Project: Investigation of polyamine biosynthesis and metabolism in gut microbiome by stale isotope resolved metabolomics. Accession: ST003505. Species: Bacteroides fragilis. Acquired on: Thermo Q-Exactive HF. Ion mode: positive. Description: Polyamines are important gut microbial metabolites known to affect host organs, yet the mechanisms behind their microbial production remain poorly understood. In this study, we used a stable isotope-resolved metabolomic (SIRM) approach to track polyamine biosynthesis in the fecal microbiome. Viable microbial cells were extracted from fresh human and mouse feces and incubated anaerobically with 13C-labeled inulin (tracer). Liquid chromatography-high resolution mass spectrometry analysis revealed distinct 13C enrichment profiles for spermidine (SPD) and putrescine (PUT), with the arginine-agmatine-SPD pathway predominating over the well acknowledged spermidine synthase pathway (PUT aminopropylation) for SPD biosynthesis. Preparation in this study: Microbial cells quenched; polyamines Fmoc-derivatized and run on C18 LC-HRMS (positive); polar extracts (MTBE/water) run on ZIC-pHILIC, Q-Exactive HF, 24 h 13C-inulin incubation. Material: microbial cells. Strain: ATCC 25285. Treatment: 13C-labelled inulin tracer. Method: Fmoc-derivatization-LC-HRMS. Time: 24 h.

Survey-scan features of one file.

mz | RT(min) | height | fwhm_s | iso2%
158.0813 | 9.76 | 4.9e6 | 13 | -
763.2988 | 9.76 | 3.8e6 | 17 | -
453.2388 | 9.76 | 2.9e6 | 9 | -
761.7948 | 9.76 | 2.3e6 | 13 | -
473.2438 | 9.76 | 1.3e6 | 7 | -
179.2526 | 9.76 | 1.0e6 | 5 | -
752.8028 | 9.76 | 9.3e5 | 7 | -
449.2799 | 9.77 | 3.9e6 | 8 | -
178.3936 | 9.77 | 2.1e6 | 9 | -
179.7816 | 9.77 | 1.9e6 | 5 | -
133.0992 | 9.77 | 1.3e6 | 12 | -
796.2387 | 9.77 | 9.8e5 | 17 | -
120.0052 | 9.77 | 8.4e5 | 4 | -
400.1293 | 9.77 | 7.6e5 | 7 | -
558.7286 | 9.78 | 2.0e6 | 5 | -
177.0700 | 9.78 | 1.6e6 | 10 | -
166.2082 | 9.78 | 1.4e6 | 7 | -
120.1557 | 9.78 | 1.0e6 | 4 | -
165.9636 | 9.78 | 9.6e5 | 3 | -
718.8184 | 9.78 | 7.8e5 | 11 | -
179.2220 | 9.79 | 3.4e6 | 5 | -
178.9476 | 9.79 | 2.0e6 | 5 | -
132.1885 | 9.79 | 1.4e6 | 6 | -
176.0623 | 9.79 | 1.2e6 | 12 | -
585.2139 | 9.79 | 1.1e6 | 7 | -
179.0735 | 9.80 | 4.0e6 | 12 | -
179.1003 | 9.80 | 3.0e6 | 6 | -
178.9514 | 9.80 | 2.1e6 | 6 | -
762.2551 | 9.80 | 1.6e6 | 9 | -
318.1126 | 9.80 | 1.5e6 | 10 | -
132.1111 | 9.80 | 1.4e6 | 6 | -
166.1004 | 9.80 | 1.1e6 | 12 | -
152.0624 | 9.80 | 1.1e6 | 5 | -
222.1125 | 9.80 | 1.0e6 | 20 | -
132.0166 | 9.80 | 9.8e5 | 4 | -
338.1387 | 9.81 | 6.4e6 | 8 | -
160.0606 | 9.81 | 1.9e6 | 8 | -
134.1063 | 9.81 | 1.4e6 | 7 | -
437.1936 | 9.81 | 1.3e6 | 12 | -
314.3053 | 9.81 | 1.1e6 | 14 | -
340.1545 | 9.81 | 8.2e5 | 12 | -
726.8076 | 9.82 | 7.0e6 | 11 | -
132.0964 | 9.82 | 2.0e6 | 11 | -
735.3104 | 9.82 | 1.3e6 | 10 | -
542.2377 | 9.82 | 1.2e6 | 11 | -
368.2052 | 9.82 | 1.1e6 | 18 | -
381.2174 | 9.82 | 7.7e5 | 10 | -
449.1161 | 9.83 | 1.2e6 | 33 | -
745.2779 | 9.84 | 5.4e6 | 10 | -
312.1131 | 9.84 | 7.9e5 | 8 | -
779.7944 | 9.84 | 7.7e5 | 9 | -
550.2266 | 9.85 | 7.2e6 | 19 | -
779.2621 | 9.85 | 3.9e6 | 16 | -
443.2330 | 9.85 | 3.9e6 | 7 | -
761.2518 | 9.85 | 2.7e6 | 9 | -
485.2649 | 9.85 | 8.6e5 | 11 | -
726.3060 | 9.86 | 8.0e6 | 10 | 10
373.6453 | 9.86 | 5.8e6 | 25 | -
378.1582 | 9.86 | 5.4e6 | 14 | -
332.1281 | 9.86 | 3.4e6 | 9 | -
567.7202 | 9.86 | 3.2e6 | 20 | -
170.0966 | 9.86 | 2.9e6 | 16 | -
727.8108 | 9.86 | 1.5e6 | 11 | -
541.7361 | 9.86 | 1.4e6 | 10 | -
735.8107 | 9.86 | 1.4e6 | 10 | -
393.1293 | 9.86 | 7.2e6 | 19 | -
394.1232 | 9.86 | 2.1e6 | 15 | -
344.1258 | 9.86 | 9.2e5 | 10 | -
374.1599 | 9.86 | 8.1e5 | 19 | -
729.3151 | 9.87 | 4.9e6 | 12 | -
226.5825 | 9.87 | 4.5e6 | 27 | -
465.2150 | 9.87 | 2.8e6 | 6 | -
746.2842 | 9.87 | 2.4e6 | 15 | -
304.8688 | 9.87 | 2.3e6 | 6 | -
661.3594 | 9.87 | 1.1e6 | 15 | -
118.0865 | 9.89 | 7.5e6 | 5 | -
744.3002 | 9.89 | 6.4e6 | 15 | -
761.2931 | 9.89 | 4.7e6 | 18 | -
238.2166 | 9.89 | 3.6e6 | 12 | -
360.1207 | 9.89 | 2.8e6 | 10 | -
744.8028 | 9.89 | 2.6e6 | 12 | -
389.1827 | 9.89 | 2.2e6 | 15 | -
795.2361 | 9.89 | 1.6e6 | 18 | -
348.1211 | 9.89 | 1.5e6 | 15 | -
372.1264 | 9.89 | 1.2e6 | 8 | -
717.3256 | 9.89 | 9.8e5 | 10 | -
375.1682 | 9.89 | 9.7e5 | 15 | -
178.9192 | 9.89 | 8.0e5 | 6 | -
603.2145 | 9.90 | 7.8e5 | 5 | -
352.1543 | 9.90 | 7.6e5 | 10 | -
752.8032 | 9.90 | 1.1e6 | 3 | -
227.0840 | 9.90 | 9.8e5 | 8 | -
239.2200 | 9.93 | 8.0e5 | 10 | -
199.1231 | 9.95 | 7.6e5 | 10 | -
102.0343 | 9.96 | 2.5e6 | 6 | -
408.0896 | 9.97 | 1.0e6 | 29 | -
118.0865 | 9.98 | 5.3e6 | 4 | -
98.5125 | 9.98 | 3.2e6 | 9 | -
225.0616 | 9.98 | 2.9e6 | 28 | -
234.0676 | 9.98 | 2.6e6 | 21 | -
